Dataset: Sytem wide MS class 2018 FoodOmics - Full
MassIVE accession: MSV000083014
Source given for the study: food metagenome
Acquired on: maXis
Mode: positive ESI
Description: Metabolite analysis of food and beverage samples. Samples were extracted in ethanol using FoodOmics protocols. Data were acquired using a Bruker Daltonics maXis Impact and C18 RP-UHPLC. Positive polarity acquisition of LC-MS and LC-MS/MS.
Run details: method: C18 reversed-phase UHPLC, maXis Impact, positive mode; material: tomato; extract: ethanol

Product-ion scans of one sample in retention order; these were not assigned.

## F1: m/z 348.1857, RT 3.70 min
112.112:6 123.044:100 124.047:11 129.139:4 137.060:6 145.050:3 165.054:14 222.112:83 223.115:12 293.186:25 294.190:4

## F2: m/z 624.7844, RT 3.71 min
477.989:4 540.006:10 558.017:4 622.029:100 623.032:17

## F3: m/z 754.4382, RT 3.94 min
136.077:1 255.214:1 346.176:2 574.371:1 576.407:1 592.382:10 593.391:7 752.413:1 754.438:100

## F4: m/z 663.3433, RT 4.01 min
205.065:25 257.069:10 315.137:13 319.108:100 320.108:21 342.168:10 387.170:10 404.194:39 432.189:63 433.191:14 464.217:16 517.281:11 528.256:15 545.274:19

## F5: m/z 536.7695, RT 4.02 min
112.075:12 145.049:7 414.337:26 415.340:7 527.763:100 528.265:69 528.767:22 529.267:4

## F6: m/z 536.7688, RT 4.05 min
97.029:4 112.075:6 127.038:3 145.048:4 414.336:25 415.341:7 457.208:5 461.744:3 526.756:8 527.260:5 527.764:100 528.265:70 528.766:28 529.270:4

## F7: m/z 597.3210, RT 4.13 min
86.097:11 116.071:14 136.074:5 161.132:5 162.129:6 255.212:21 256.213:8 435.276:15 558.383:4 576.389:85 577.393:47 578.395:8 594.402:100 595.405:46

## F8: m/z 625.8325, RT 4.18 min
331.951:3 393.971:6 413.975:4 455.988:4 477.992:6 478.995:4 540.008:12 541.009:11 558.016:5 559.020:4 622.029:56 623.031:100 624.032:15

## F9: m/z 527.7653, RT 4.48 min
84.080:7 86.097:10 114.091:6 133.099:6 137.095:7 161.132:6 163.063:6 253.198:12 255.209:9 414.334:19 456.203:6 518.757:12 519.260:8 527.763:100

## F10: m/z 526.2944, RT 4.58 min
120.081:33 124.110:20 161.131:23 165.090:22 184.072:100 416.350:66 417.352:22 457.204:32 519.769:34 520.263:21

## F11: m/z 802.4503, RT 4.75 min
86.097:5 120.080:6 271.155:4 289.088:4 368.198:6 384.259:6 402.168:4 514.369:35 515.370:12 558.251:4 613.262:5 802.450:100

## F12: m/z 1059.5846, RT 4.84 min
225.119:2 473.187:1 497.284:2 1057.548:1 1059.583:100

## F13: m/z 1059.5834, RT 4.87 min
237.132:2 243.137:2 350.219:4 356.218:2 497.287:2 687.335:2 944.548:2 1059.585:100

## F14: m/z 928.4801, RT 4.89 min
86.099:6 225.122:10 243.133:6 328.225:2 356.219:5 741.850:2 742.359:2 750.375:5 750.873:3 861.462:2 918.973:2 919.487:3 919.961:2 928.480:100

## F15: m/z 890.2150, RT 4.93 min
136.074:4 515.298:4 887.536:100 888.540:54

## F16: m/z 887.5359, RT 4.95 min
136.074:5 225.121:3 237.135:4 515.302:6 532.322:3 887.533:100

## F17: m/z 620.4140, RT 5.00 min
140.107:6 255.211:12 331.955:10 351.963:8 393.971:20 413.977:15 415.973:14 455.987:16 475.995:20 477.989:43 540.006:100 541.008:13 558.016:37 574.375:8

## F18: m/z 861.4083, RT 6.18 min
261.224:3 439.193:4 699.350:2 861.409:100

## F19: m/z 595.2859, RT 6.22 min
67.054:4 95.087:4 98.985:6 107.084:5 119.086:4 121.100:9 135.117:4 155.010:17 243.210:6 261.220:11 335.076:5 335.259:100 336.263:25 337.265:4

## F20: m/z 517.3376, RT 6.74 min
86.096:4 124.999:7 133.100:3 149.129:3 163.147:4 184.073:100 185.073:7 243.212:4 261.221:17 335.260:5 353.272:3 461.213:3 473.198:6 515.373:12

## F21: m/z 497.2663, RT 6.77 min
120.967:5 184.074:15 195.004:13 337.204:4 337.274:28 338.277:5 359.254:4 377.264:5 378.263:6 439.220:10 457.233:100 458.240:12 473.195:11 474.208:4

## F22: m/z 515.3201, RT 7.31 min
104.107:5 312.291:13 313.290:6 513.356:22 515.321:100

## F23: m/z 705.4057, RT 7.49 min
543.350:9 544.349:2 576.505:3 644.015:3 705.404:100

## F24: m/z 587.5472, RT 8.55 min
587.343:4 587.445:3 587.548:100

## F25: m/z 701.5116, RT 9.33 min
95.086:11 123.118:5 135.115:5 183.042:6 201.054:5 239.238:12 240.241:4 263.238:10 313.270:11 337.269:4 575.501:100 576.506:54 577.514:9

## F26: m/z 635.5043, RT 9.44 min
184.886:3 635.502:100

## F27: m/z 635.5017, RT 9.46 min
633.152:12 635.501:100

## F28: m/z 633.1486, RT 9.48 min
287.010:5 355.074:5 633.150:100

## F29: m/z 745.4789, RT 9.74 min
148.997:28 158.964:7 195.004:19 301.216:10 325.213:7 467.253:6 489.236:10 599.500:6 600.499:6 601.526:6 621.484:17 622.491:10 623.515:7 745.477:100

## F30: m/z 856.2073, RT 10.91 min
216.925:7 226.951:11 856.207:100

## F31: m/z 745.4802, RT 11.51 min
148.998:10 158.965:8 170.978:13 216.922:7 226.951:10 295.899:11 301.210:8 317.883:8 467.249:13 489.233:8 623.510:8 742.984:7 743.459:11 745.476:100

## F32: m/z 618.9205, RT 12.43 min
158.963:16 186.964:8 245.937:9 331.955:10 393.973:22 413.973:13 415.969:17 455.986:16 475.992:13 477.989:27 540.007:100 558.019:25 615.580:11 616.583:18

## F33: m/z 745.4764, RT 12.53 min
148.994:19 195.972:13 226.955:16 301.213:13 467.248:13 489.226:16 623.499:12 745.473:100

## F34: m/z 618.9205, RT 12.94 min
158.960:13 289.938:16 368.953:17 393.974:27 413.982:14 415.968:17 455.994:16 475.990:21 477.984:40 540.004:100 558.019:43 615.580:22 616.585:23

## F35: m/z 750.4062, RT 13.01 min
90.977:4 148.999:25 158.961:5 623.502:9 625.514:6 709.380:100 710.382:45 711.381:58 712.384:18 747.486:17 748.508:7

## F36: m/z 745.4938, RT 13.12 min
148.988:4 170.978:4 195.003:100 200.951:8 226.953:4 301.203:4 465.238:6 467.252:5 551.504:14 552.507:7 573.477:4 577.532:5 623.504:6 743.441:5

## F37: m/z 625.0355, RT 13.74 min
477.988:4 540.006:11 558.017:4 622.029:100 623.032:18

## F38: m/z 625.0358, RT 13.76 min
477.989:4 540.005:11 558.017:4 622.029:100 623.032:17
